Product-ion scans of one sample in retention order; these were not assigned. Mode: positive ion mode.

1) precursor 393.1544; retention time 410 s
[171.1170, 16] [199.1117, 17] [227.1072, 19] [241.1227, 21] [255.1021, 17] [255.1384, 17] [269.1164, 19] [269.1528, 21] [273.1113, 17] [283.1320, 18] [287.1270, 19] [297.1475, 20] [301.1427, 19] [315.1215, 21] [315.1583, 27] [329.1741, 20] [347.1475, 16] [357.1690, 17] [361.1264, 17] [375.1412, 23] [375.1805, 24] [393.1514, 100]

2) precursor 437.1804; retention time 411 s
[173.0962, 15] [225.1273, 17] [239.1076, 16] [253.1225, 20] [257.1176, 15] [267.1384, 17] [271.1333, 15] [281.1176, 15] [285.1490, 16] [295.1330, 15] [299.1281, 28] [313.1439, 23] [327.1234, 15] [331.1543, 16] [341.1384, 19] [359.1491, 30] [377.1594, 15] [387.1411, 18] [391.1741, 16] [405.1546, 21] [419.1637, 21] [437.1852, 100]

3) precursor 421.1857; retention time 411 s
[173.0962, 20] [213.0915, 20] [223.1127, 20] [237.1279, 21] [241.1226, 26] [255.1382, 25] [269.1172, 23] [269.1540, 25] [283.1332, 30] [297.1488, 35] [315.1598, 22] [325.1436, 33] [329.1754, 21] [343.1541, 36] [357.1700, 28] [361.1651, 19] [371.1499, 22] [375.1821, 23] [385.1645, 24] [389.1615, 21] [403.1750, 41] [421.1883, 100]

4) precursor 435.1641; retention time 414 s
[211.1124, 7] [227.1073, 7] [241.1234, 7] [255.1383, 8] [269.1162, 9] [269.1523, 8] [283.1313, 8] [283.1643, 8] [297.1102, 7] [297.1466, 8] [311.1259, 8] [311.1628, 10] [329.1406, 7] [339.1579, 11] [357.1310, 10] [357.1686, 11] [371.1884, 10] [399.1833, 7] [403.1338, 9] [417.1406, 8] [417.1991, 11] [435.1602, 100]

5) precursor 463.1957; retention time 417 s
[109.0651, 14] [119.0857, 12] [173.0960, 15] [211.1124, 13] [255.1372, 13] [267.1380, 13] [269.1546, 14] [279.1378, 15] [283.1329, 13] [293.1529, 13] [297.1487, 12] [325.1433, 19] [339.1591, 14] [343.1545, 14] [357.1714, 12] [367.1543, 14] [385.1639, 21] [399.1790, 12] [413.1596, 14] [431.1754, 18] [445.1880, 23] [463.2009, 100]

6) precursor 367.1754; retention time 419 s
[159.1170, 47] [173.0961, 55] [187.1119, 52] [201.0911, 49] [201.1275, 46] [215.1069, 50] [229.1226, 70] [243.1383, 80] [247.1330, 52] [257.1172, 47] [261.1488, 50] [271.1332, 73] [275.1282, 43] [289.1439, 100] [303.1593, 69] [307.1545, 51] [317.1391, 63] [321.1697, 49] [331.1543, 47] [335.1502, 45] [349.1649, 81] [367.1800, 58]

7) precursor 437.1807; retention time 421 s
[173.0964, 18] [211.1125, 15] [239.1073, 16] [253.1229, 19] [255.1382, 15] [271.1334, 16] [281.1178, 20] [285.1129, 16] [285.1490, 17] [299.1282, 22] [313.1440, 20] [327.1230, 19] [331.1544, 15] [341.1387, 20] [341.1757, 17] [345.1338, 17] [359.1498, 27] [373.1642, 15] [387.1403, 20] [405.1532, 17] [419.1634, 19] [437.1853, 100]

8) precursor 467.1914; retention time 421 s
[109.0647, 23] [123.0805, 18] [135.0803, 17] [173.0960, 18] [175.0754, 17] [189.0914, 20] [199.1119, 19] [201.0913, 18] [265.1221, 17] [269.1178, 21] [283.1332, 25] [297.1119, 18] [297.1481, 20] [301.1437, 23] [311.1278, 23] [329.1385, 25] [343.1547, 24] [357.1309, 21] [371.1486, 29] [389.1577, 29] [417.1468, 18] [467.1978, 100]

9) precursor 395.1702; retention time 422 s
[171.1170, 40] [173.0961, 37] [187.1120, 35] [215.1071, 38] [229.1222, 53] [243.1381, 47] [257.1174, 56] [257.1538, 38] [271.1331, 64] [275.1281, 34] [285.1130, 37] [289.1440, 49] [299.1281, 58] [303.1231, 37] [317.1386, 80] [331.1541, 41] [345.1336, 44] [349.1653, 38] [359.1483, 35] [363.1448, 43] [377.1576, 63] [395.1727, 100]

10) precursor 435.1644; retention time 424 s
[157.1014, 8] [227.1077, 8] [241.1234, 7] [269.1158, 8] [269.1532, 9] [279.1361, 7] [283.1303, 8] [297.1104, 8] [297.1467, 10] [311.1255, 8] [311.1621, 9] [315.1575, 8] [325.1414, 8] [329.1726, 7] [339.1573, 11] [343.1525, 7] [357.1712, 11] [371.1834, 10] [399.1812, 8] [403.1316, 10] [417.1955, 10] [435.1586, 100]

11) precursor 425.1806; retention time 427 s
[109.0649, 64] [123.0802, 58] [185.0958, 58] [199.1115, 72] [227.1071, 71] [241.1238, 62] [245.1173, 76] [255.1026, 62] [259.1333, 71] [269.1171, 77] [273.1125, 72] [283.1324, 65] [287.1277, 74] [301.1432, 90] [315.1227, 80] [319.1545, 63] [329.1382, 100] [329.1747, 60] [333.1332, 70] [347.1489, 92] [393.1520, 60] [407.1650, 60]

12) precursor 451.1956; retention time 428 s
[109.0648, 22] [119.0857, 24] [171.1164, 22] [173.0961, 23] [229.1220, 24] [253.1234, 28] [267.1380, 28] [281.1534, 23] [285.1487, 22] [295.1326, 34] [299.1278, 23] [313.1439, 38] [327.1597, 32] [341.1383, 29] [355.1541, 29] [373.1662, 35] [383.1472, 22] [401.1563, 25] [415.1734, 24] [419.1758, 31] [433.1863, 35] [451.2006, 100]

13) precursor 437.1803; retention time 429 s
[211.1127, 15] [239.1075, 15] [243.1380, 13] [253.1232, 15] [255.1383, 15] [267.1378, 15] [271.1332, 16] [281.1534, 14] [299.1280, 21] [313.1438, 20] [317.1382, 15] [327.1229, 16] [327.1592, 14] [331.1540, 15] [341.1379, 21] [341.1751, 17] [359.1489, 22] [377.1592, 13] [387.1388, 14] [405.1502, 14] [419.1627, 19] [437.1837, 100]

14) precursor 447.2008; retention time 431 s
[109.0647, 11] [133.1012, 10] [135.0803, 10] [157.1013, 11] [173.0959, 11] [209.1329, 11] [215.1076, 10] [229.1228, 11] [253.1239, 11] [267.1382, 12] [281.1196, 11] [309.1488, 11] [323.1639, 16] [327.1600, 10] [351.1586, 13] [369.1718, 17] [383.1879, 13] [397.1666, 10] [401.1997, 10] [411.1766, 14] [429.1908, 14] [447.2054, 100]

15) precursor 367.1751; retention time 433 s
[157.1012, 56] [159.1168, 54] [161.0960, 48] [173.0960, 45] [187.1118, 52] [201.0915, 47] [201.1274, 59] [215.1069, 54] [229.1223, 70] [243.1385, 89] [247.1329, 54] [261.1487, 56] [271.1329, 79] [275.1280, 54] [289.1432, 100] [303.1591, 61] [307.1543, 51] [317.1383, 70] [321.1700, 58] [331.1537, 48] [335.1493, 49] [349.1652, 65]

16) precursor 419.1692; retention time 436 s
[119.0855, 7] [173.0963, 7] [211.1117, 7] [225.1280, 8] [253.1233, 9] [267.1375, 8] [281.1171, 9] [295.1323, 8] [299.1269, 7] [309.1475, 7] [313.1430, 9] [323.1263, 7] [327.1589, 7] [341.1416, 8] [341.1743, 9] [355.1900, 11] [359.1465, 8] [373.1620, 8] [387.1403, 9] [401.1508, 12] [401.2046, 9] [419.1672, 100]

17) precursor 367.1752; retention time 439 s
[157.1013, 48] [159.1169, 48] [173.0961, 51] [187.1119, 49] [203.1067, 45] [211.1121, 40] [215.1072, 59] [229.1225, 80] [243.1383, 77] [247.1325, 59] [257.1169, 62] [261.1488, 54] [271.1330, 71] [275.1282, 58] [289.1432, 100] [303.1591, 61] [307.1544, 54] [317.1385, 65] [321.1697, 55] [331.1538, 49] [335.1494, 62] [349.1651, 75]

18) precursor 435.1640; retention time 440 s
[197.1326, 54] [255.1382, 70] [269.1523, 54] [279.1380, 51] [283.1328, 64] [283.1691, 57] [293.1534, 51] [297.1124, 53] [297.1489, 73] [311.1640, 65] [315.1591, 50] [325.1435, 66] [329.1754, 57] [339.1591, 72] [343.1547, 57] [357.1320, 50] [357.1708, 100] [371.1862, 58] [385.1652, 51] [399.1804, 60] [403.1829, 54] [417.1943, 96]

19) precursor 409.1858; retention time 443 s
[173.0962, 44] [211.1120, 46] [215.1068, 52] [229.1220, 48] [243.1382, 55] [253.1232, 45] [257.1175, 52] [267.1380, 47] [271.1331, 77] [285.1485, 75] [289.1432, 44] [299.1277, 58] [303.1594, 45] [313.1436, 84] [317.1387, 54] [331.1541, 94] [345.1696, 56] [349.1651, 48] [359.1490, 73] [377.1591, 60] [391.1726, 56] [409.1883, 100]

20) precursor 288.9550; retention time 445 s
[98.9841, 100] [124.9998, 70] [157.1010, 4] [159.1169, 3] [160.9764, 27] [162.9734, 55] [173.0960, 3] [183.1163, 4] [186.9919, 3] [187.1114, 4] [188.9892, 8] [201.1275, 3] [211.1116, 3] [224.9658, 45] [226.1802, 6] [226.9628, 22] [229.1219, 7] [243.1383, 6] [243.1746, 4] [271.1329, 5] [271.1687, 4] [288.9552, 39]

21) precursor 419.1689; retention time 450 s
[157.1009, 7] [211.1117, 7] [227.1068, 7] [253.1226, 8] [267.1393, 8] [281.1524, 9] [295.1313, 8] [295.1678, 9] [299.1265, 7] [313.1418, 9] [323.1623, 9] [327.1574, 8] [341.1366, 8] [341.1740, 10] [355.1896, 8] [359.1458, 9] [369.1728, 7] [383.1882, 7] [387.1362, 7] [401.1485, 10] [401.2023, 12] [419.1658, 100]

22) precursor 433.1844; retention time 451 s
[83.0493, 6] [119.0855, 8] [121.1011, 6] [173.0960, 6] [253.1231, 6] [267.1382, 9] [281.1534, 7] [295.1335, 8] [295.1696, 7] [309.1486, 9] [313.1439, 6] [327.1592, 8] [341.1411, 7] [341.1729, 6] [355.1538, 11] [369.2074, 6] [383.1465, 6] [387.1777, 7] [397.2064, 6] [401.1585, 10] [415.1690, 13] [433.1886, 100]

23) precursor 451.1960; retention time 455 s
[107.0856, 67] [171.1168, 60] [183.1168, 58] [211.1120, 77] [215.1073, 57] [225.1284, 59] [227.1066, 54] [253.1236, 73] [255.1374, 54] [267.1379, 74] [285.1488, 56] [295.1331, 64] [299.1281, 68] [313.1436, 100] [327.1589, 64] [341.1378, 70] [355.1535, 97] [359.1491, 75] [373.1635, 94] [415.1721, 65] [419.1721, 62] [433.1828, 72]

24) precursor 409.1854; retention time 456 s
[171.1168, 55] [187.1116, 58] [211.1125, 56] [215.1069, 68] [229.1222, 63] [243.1382, 80] [253.1224, 77] [257.1174, 58] [257.1531, 57] [271.1331, 90] [285.1487, 78] [289.1433, 60] [299.1276, 79] [313.1436, 81] [317.1385, 50] [331.1541, 100] [345.1699, 60] [349.1647, 50] [359.1489, 71] [373.1617, 52] [377.1597, 63] [391.1726, 73]

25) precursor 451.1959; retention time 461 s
[107.0856, 69] [119.0854, 66] [183.1165, 64] [211.1122, 66] [215.1062, 63] [225.1285, 62] [227.1072, 61] [253.1237, 67] [257.1173, 75] [267.1378, 64] [271.1330, 61] [281.1214, 61] [285.1481, 71] [299.1273, 70] [309.1483, 66] [313.1436, 87] [327.1587, 76] [341.1385, 69] [355.1535, 89] [373.1654, 100] [419.1702, 74] [433.1793, 70]

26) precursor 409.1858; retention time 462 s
[157.1010, 43] [173.0960, 47] [183.1172, 43] [201.0909, 40] [211.1124, 47] [225.1283, 49] [229.1223, 43] [243.1025, 42] [243.1380, 62] [253.1229, 53] [257.1168, 49] [271.1331, 77] [285.1485, 68] [289.1435, 43] [299.1280, 63] [313.1434, 72] [317.1386, 53] [331.1543, 100] [345.1698, 49] [359.1491, 65] [377.1602, 69] [391.1743, 53]

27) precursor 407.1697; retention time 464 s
[171.1167, 15] [213.1272, 15] [241.1225, 20] [255.1379, 20] [269.1171, 21] [269.1531, 20] [283.1327, 20] [283.1692, 15] [287.1275, 17] [297.1483, 16] [301.1434, 19] [311.1640, 17] [315.1590, 15] [329.1378, 25] [329.1749, 25] [343.1905, 17] [347.1480, 17] [357.1711, 16] [375.1401, 17] [389.1526, 19] [389.2027, 19] [407.1672, 100]

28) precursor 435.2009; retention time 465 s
[107.0857, 18] [119.0857, 18] [173.0963, 21] [223.1482, 18] [227.1076, 19] [237.1285, 20] [255.1394, 20] [269.1537, 20] [283.1332, 20] [293.1536, 18] [297.1489, 30] [311.1638, 30] [325.1432, 20] [329.1755, 19] [339.1590, 24] [343.1542, 20] [357.1703, 34] [375.1844, 18] [385.1656, 20] [403.1798, 26] [417.1911, 30] [435.2044, 100]

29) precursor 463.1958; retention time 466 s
[119.0856, 9] [133.1018, 8] [145.1013, 8] [157.1010, 8] [159.0804, 8] [171.1169, 8] [173.0959, 8] [199.1115, 8] [201.0914, 8] [227.1072, 11] [237.1289, 9] [239.1079, 8] [241.1234, 8] [283.1345, 8] [293.1543, 8] [297.1503, 10] [325.1442, 11] [339.1596, 8] [367.1510, 8] [385.1597, 9] [431.1719, 11] [463.2016, 100]

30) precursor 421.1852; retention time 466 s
[171.1167, 12] [223.1120, 13] [227.1076, 13] [237.1289, 12] [241.1228, 17] [255.1384, 14] [269.1176, 12] [269.1516, 12] [283.1331, 17] [297.1485, 16] [311.1280, 12] [315.1595, 12] [325.1434, 16] [329.1383, 12] [343.1537, 20] [357.1693, 12] [361.1653, 12] [371.1478, 14] [385.1609, 11] [389.1570, 16] [403.1682, 17] [421.1892, 100]

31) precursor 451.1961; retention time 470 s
[107.0854, 73] [109.0649, 67] [119.0853, 74] [145.1009, 62] [241.1229, 62] [253.1227, 82] [257.1169, 63] [267.1381, 82] [281.1537, 64] [285.1485, 78] [295.1329, 68] [299.1273, 62] [309.1488, 73] [313.1437, 65] [327.1590, 80] [331.1537, 77] [341.1386, 71] [355.1524, 77] [373.1642, 100] [401.1566, 67] [419.1717, 95] [433.1775, 73]

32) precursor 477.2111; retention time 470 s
[107.0858, 16] [109.0648, 13] [119.0858, 12] [121.1010, 15] [133.1011, 18] [145.1013, 16] [147.0801, 14] [157.1014, 13] [159.0805, 12] [187.1122, 14] [237.1272, 13] [265.1219, 12] [279.1374, 14] [283.1333, 12] [297.1493, 14] [339.1590, 13] [353.1756, 14] [367.1537, 15] [385.1652, 14] [399.1772, 18] [445.1911, 14] [477.2161, 100]

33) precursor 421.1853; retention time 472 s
[157.1007, 12] [171.1170, 14] [199.1118, 12] [209.1325, 12] [215.1067, 12] [227.1069, 13] [241.1227, 13] [255.1376, 15] [269.1184, 13] [269.1536, 12] [283.1330, 23] [297.1487, 19] [301.1437, 14] [311.1279, 15] [325.1431, 18] [343.1538, 22] [357.1695, 12] [361.1645, 12] [371.1464, 18] [389.1558, 17] [403.1695, 21] [421.1886, 100]

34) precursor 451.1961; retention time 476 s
[107.0856, 15] [133.1015, 12] [135.0806, 13] [157.1010, 14] [173.0963, 14] [215.1071, 13] [225.1275, 14] [241.1231, 13] [253.1238, 14] [257.1172, 12] [285.1484, 14] [299.1283, 15] [313.1433, 19] [327.1598, 18] [341.1386, 15] [355.1537, 19] [355.1907, 15] [373.1621, 14] [415.1703, 12] [419.1696, 17] [433.1816, 14] [451.2027, 100]

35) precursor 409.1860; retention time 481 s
[171.1168, 39] [183.1169, 40] [211.1124, 39] [215.1066, 34] [225.1276, 39] [229.1220, 46] [243.1385, 50] [253.1224, 45] [257.1180, 41] [257.1542, 38] [271.1331, 63] [285.1481, 53] [299.1279, 44] [303.1591, 35] [313.1433, 57] [317.1382, 40] [331.1539, 81] [349.1646, 44] [359.1487, 38] [377.1595, 51] [391.1741, 38] [409.1920, 100]

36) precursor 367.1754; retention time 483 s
[119.0857, 39] [145.1010, 40] [157.1012, 44] [159.1168, 41] [173.0959, 49] [173.1323, 41] [187.1118, 48] [201.0911, 43] [201.1273, 41] [215.1068, 55] [229.1226, 75] [243.1387, 65] [257.1170, 51] [261.1484, 43] [271.1330, 52] [275.1282, 38] [289.1433, 85] [317.1388, 48] [321.1697, 41] [335.1493, 47] [349.1642, 49] [367.1786, 100]

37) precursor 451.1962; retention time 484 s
[107.0855, 15] [109.0649, 12] [119.0857, 17] [157.1014, 12] [171.1170, 14] [173.0959, 15] [189.0906, 13] [215.1068, 12] [227.1077, 13] [253.1239, 16] [267.1380, 14] [271.1332, 14] [299.1275, 13] [309.1490, 13] [313.1432, 17] [327.1601, 17] [341.1377, 17] [355.1537, 16] [373.1633, 14] [419.1711, 16] [433.1775, 14] [451.2016, 100]

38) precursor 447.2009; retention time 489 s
[107.0857, 81] [119.0858, 86] [121.1013, 60] [133.1013, 61] [145.1010, 70] [173.0957, 83] [185.0962, 66] [225.1281, 61] [253.1231, 68] [267.1382, 87] [281.1534, 65] [309.1491, 76] [323.1644, 69] [327.1588, 65] [341.1743, 81] [351.1590, 68] [369.1692, 93] [383.1851, 63] [387.1805, 60] [397.1614, 70] [415.1777, 90] [429.1849, 100]

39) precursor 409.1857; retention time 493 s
[95.0856, 68] [107.0858, 56] [119.0856, 54] [157.1008, 59] [183.1167, 54] [187.1116, 54] [215.1077, 55] [221.1532, 58] [229.1227, 70] [243.1383, 63] [253.1235, 57] [257.1171, 59] [257.1532, 60] [271.1332, 75] [285.1487, 77] [299.1273, 70] [313.1437, 61] [317.1387, 59] [331.1539, 100] [349.1650, 53] [359.1473, 75] [377.1604, 67]

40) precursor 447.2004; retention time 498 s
[95.0856, 45] [107.0855, 53] [109.0647, 63] [119.0853, 61] [133.1007, 63] [135.0804, 46] [157.1014, 74] [159.1171, 49] [173.0962, 52] [209.1332, 56] [211.1118, 50] [267.1381, 57] [281.1536, 47] [291.1369, 46] [295.1695, 46] [309.1482, 63] [323.1636, 63] [355.1542, 50] [369.1693, 61] [387.1783, 55] [415.1762, 100] [429.1827, 62]

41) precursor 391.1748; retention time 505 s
[149.0233, 100] [167.0340, 11] [171.1169, 7] [183.1167, 7] [197.1319, 7] [225.1282, 10] [229.1231, 7] [239.1432, 7] [243.1385, 8] [253.1239, 8] [267.1376, 8] [271.1330, 9] [285.1486, 10] [299.1277, 8] [313.1431, 11] [327.1954, 8] [331.1535, 11] [345.1695, 8] [359.1486, 11] [373.1632, 11] [373.2018, 11] [391.1728, 58]

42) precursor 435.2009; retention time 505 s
[107.0855, 65] [145.1012, 67] [159.0811, 68] [159.1168, 81] [173.0959, 68] [199.1116, 69] [241.1227, 63] [251.1441, 61] [269.1537, 76] [283.1329, 64] [283.1691, 62] [297.1482, 81] [311.1648, 67] [325.1432, 62] [329.1748, 64] [339.1591, 61] [357.1696, 100] [371.1858, 67] [375.1829, 69] [385.1646, 90] [403.1768, 69] [417.1866, 81]

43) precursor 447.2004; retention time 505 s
[95.0855, 59] [107.0855, 52] [109.0647, 60] [133.0649, 54] [133.1012, 59] [145.1013, 64] [157.1009, 57] [159.1171, 54] [171.1170, 58] [267.1381, 64] [281.1530, 60] [295.1320, 51] [309.1486, 76] [327.1586, 63] [337.1420, 52] [341.1751, 56] [355.1536, 61] [369.1682, 78] [411.1782, 53] [415.1747, 100] [429.1812, 87] [429.2315, 52]

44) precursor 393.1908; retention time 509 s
[157.1011, 36] [171.1171, 32] [199.1117, 36] [213.1269, 37] [227.1427, 37] [241.1224, 31] [255.1379, 49] [269.1536, 40] [273.1486, 52] [283.1328, 36] [287.1641, 41] [297.1485, 44] [301.1439, 46] [315.1589, 62] [319.1544, 32] [333.1697, 43] [343.1538, 42] [347.1860, 34] [357.1686, 31] [361.1646, 50] [375.1798, 56] [393.1956, 100]

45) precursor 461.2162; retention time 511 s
[95.0856, 14] [107.0857, 19] [109.0651, 12] [119.0853, 17] [121.1011, 15] [133.1015, 16] [145.1014, 12] [149.0961, 12] [157.1014, 15] [161.0963, 14] [171.1172, 16] [173.0957, 13] [175.1119, 13] [185.1328, 12] [199.1113, 13] [281.1532, 12] [323.1651, 14] [337.1798, 14] [383.1844, 12] [429.1950, 17] [443.2030, 16] [461.2199, 100]

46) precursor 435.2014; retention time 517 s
[107.0854, 13] [119.0854, 14] [145.1014, 12] [157.1012, 13] [159.1171, 12] [171.1168, 13] [241.1229, 12] [255.1377, 16] [269.1180, 12] [269.1532, 18] [279.1381, 12] [297.1488, 16] [311.1637, 12] [315.1589, 11] [325.1431, 14] [329.1741, 12] [339.1589, 12] [357.1689, 18] [385.1619, 15] [403.1747, 13] [417.1845, 16] [435.2067, 100]

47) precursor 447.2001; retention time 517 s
[109.0650, 7] [119.0853, 8] [121.1012, 9] [133.1009, 9] [145.1015, 7] [147.1170, 7] [157.1015, 7] [159.1166, 8] [173.0963, 8] [211.1121, 7] [215.1065, 7] [239.1431, 7] [309.1485, 9] [341.1751, 7] [355.1543, 7] [369.1693, 10] [387.1800, 7] [397.1639, 7] [415.1734, 11] [429.1809, 8] [429.2309, 8] [447.2046, 100]

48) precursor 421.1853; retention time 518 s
[107.0854, 13] [109.0648, 13] [133.1012, 12] [157.1011, 13] [209.1324, 12] [215.1071, 12] [241.1227, 14] [255.1381, 12] [269.1532, 12] [283.1349, 15] [283.1647, 14] [301.1432, 12] [311.1273, 14] [315.1583, 14] [325.1794, 12] [329.1383, 13] [343.1535, 18] [343.1914, 16] [389.1554, 16] [403.1640, 12] [403.2185, 18] [421.1830, 100]

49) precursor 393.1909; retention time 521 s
[119.0858, 22] [159.1167, 22] [171.1168, 20] [199.1122, 22] [213.1276, 26] [227.1078, 23] [227.1431, 25] [241.1231, 29] [255.1383, 43] [269.1535, 31] [273.1485, 22] [283.1331, 28] [287.1640, 28] [297.1489, 29] [301.1437, 29] [315.1587, 48] [329.1749, 23] [333.1697, 32] [343.1539, 29] [361.1648, 40] [375.1779, 40] [393.1935, 100]

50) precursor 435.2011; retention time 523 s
[107.0857, 14] [109.0648, 11] [119.0852, 15] [121.1010, 15] [183.1176, 11] [237.1286, 13] [241.1233, 13] [255.1383, 15] [269.1542, 13] [283.1326, 13] [297.1491, 17] [311.1642, 17] [315.1590, 13] [325.1439, 12] [339.1587, 13] [343.1535, 15] [357.1700, 16] [375.1807, 12] [385.1611, 12] [403.1757, 18] [417.1863, 15] [435.2065, 100]

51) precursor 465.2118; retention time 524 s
[95.0856, 65] [107.0854, 100] [109.1011, 73] [119.0857, 98] [121.1013, 85] [145.1012, 63] [149.0960, 67] [157.1012, 62] [161.0962, 83] [173.0959, 99] [185.0965, 64] [187.1116, 69] [199.1121, 63] [213.1270, 69] [217.1225, 64] [267.1379, 73] [281.1532, 66] [295.1335, 69] [313.1435, 73] [341.1747, 66] [429.1893, 89] [433.1898, 98]

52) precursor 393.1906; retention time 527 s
[171.1168, 28] [183.1168, 25] [187.1117, 26] [199.1120, 27] [213.1276, 43] [227.1427, 35] [231.1379, 26] [241.1227, 40] [255.1380, 49] [269.1522, 34] [273.1484, 34] [283.1331, 38] [287.1645, 29] [297.1487, 39] [301.1436, 41] [315.1590, 56] [319.1545, 33] [333.1692, 36] [343.1537, 28] [361.1646, 36] [375.1792, 42] [393.1947, 100]

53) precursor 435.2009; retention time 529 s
[119.0852, 14] [121.1014, 13] [133.1012, 13] [145.1012, 12] [171.1167, 13] [173.0957, 13] [187.1113, 14] [199.1119, 13] [209.1327, 13] [251.1435, 12] [255.1387, 14] [269.1536, 13] [283.1692, 14] [297.1484, 17] [311.1641, 15] [325.1433, 18] [339.1613, 13] [357.1692, 21] [399.1797, 13] [403.1759, 22] [417.1860, 16] [435.2071, 100]

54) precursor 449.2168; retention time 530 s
[95.0855, 26] [107.0854, 21] [109.0647, 22] [119.0854, 28] [133.1016, 24] [145.1013, 21] [157.1009, 27] [171.1162, 23] [177.0911, 20] [211.1116, 25] [241.1220, 19] [265.1576, 21] [293.1541, 21] [297.1491, 22] [311.1647, 29] [325.1805, 23] [353.1753, 24] [371.1847, 25] [399.1801, 20] [417.1973, 26] [431.2079, 34] [449.2217, 100]

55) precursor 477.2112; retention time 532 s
[93.0700, 8] [95.0492, 9] [95.0857, 8] [105.0701, 9] [107.0855, 12] [109.1013, 11] [119.0856, 12] [121.1012, 12] [145.1015, 9] [147.1171, 8] [157.1013, 10] [161.0960, 8] [171.1171, 8] [173.0962, 9] [187.1120, 10] [197.1324, 9] [253.1215, 9] [255.1372, 9] [339.1594, 8] [445.1822, 11] [459.2423, 8] [477.2153, 100]

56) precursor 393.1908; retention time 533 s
[145.1010, 27] [157.1008, 28] [171.1170, 30] [199.1115, 34] [213.1276, 36] [227.1076, 27] [231.1379, 27] [241.1231, 30] [255.1379, 53] [259.1317, 29] [269.1534, 38] [273.1484, 41] [283.1333, 41] [287.1642, 30] [297.1488, 29] [301.1437, 34] [315.1591, 65] [333.1696, 42] [343.1534, 37] [361.1640, 49] [375.1772, 34] [393.1950, 100]

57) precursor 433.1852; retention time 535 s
[83.0493, 55] [107.0856, 59] [109.1013, 56] [119.0860, 67] [133.1015, 56] [135.0806, 55] [157.1011, 60] [171.1167, 67] [183.1175, 67] [281.1534, 55] [295.1693, 71] [309.1486, 57] [323.1649, 57] [327.1583, 54] [341.1747, 61] [355.1904, 100] [365.1738, 58] [373.1634, 61] [373.2011, 57] [401.1519, 63] [401.1970, 54] [415.2114, 90]

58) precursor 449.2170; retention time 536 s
[107.0855, 21] [119.0855, 29] [123.0805, 25] [133.1014, 25] [135.0804, 20] [145.1010, 20] [149.0964, 19] [185.0961, 18] [187.1119, 19] [209.1326, 18] [241.1222, 18] [251.1441, 18] [279.1380, 17] [311.1638, 18] [325.1797, 19] [339.1601, 23] [357.1710, 18] [371.1847, 34] [399.1792, 20] [417.1903, 21] [431.2033, 22] [449.2198, 100]

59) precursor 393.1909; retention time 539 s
[107.0857, 28] [119.0856, 30] [157.1011, 27] [171.1171, 31] [173.0962, 27] [215.1073, 27] [227.1075, 28] [227.1426, 32] [241.1226, 33] [255.1386, 46] [269.1535, 29] [273.1485, 40] [283.1335, 33] [297.1491, 32] [301.1436, 45] [315.1587, 53] [333.1699, 37] [343.1542, 43] [357.1678, 28] [361.1643, 39] [375.1762, 36] [393.1934, 100]

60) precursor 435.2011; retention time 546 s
[95.0855, 12] [107.0857, 13] [119.0855, 10] [121.1014, 10] [133.1008, 11] [145.1012, 12] [199.1121, 10] [251.1428, 10] [255.1373, 12] [265.1223, 10] [269.1536, 11] [297.1485, 13] [311.1273, 10] [325.1436, 11] [329.1753, 10] [339.1595, 10] [343.1542, 10] [357.1698, 13] [399.1755, 12] [403.1722, 18] [417.1825, 11] [435.2044, 100]

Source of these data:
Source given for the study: environmental samples
Mass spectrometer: Q Exactive
Study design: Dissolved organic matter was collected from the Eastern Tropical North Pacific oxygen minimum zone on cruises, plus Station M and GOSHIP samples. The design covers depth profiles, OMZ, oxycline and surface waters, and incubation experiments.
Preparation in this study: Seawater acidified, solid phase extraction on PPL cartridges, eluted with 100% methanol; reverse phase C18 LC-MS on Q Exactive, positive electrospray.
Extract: solid phase extraction (PPL), methanol
Method: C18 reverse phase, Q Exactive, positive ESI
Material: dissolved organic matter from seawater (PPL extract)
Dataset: Lab ETNP 2017 and 2018
Accession: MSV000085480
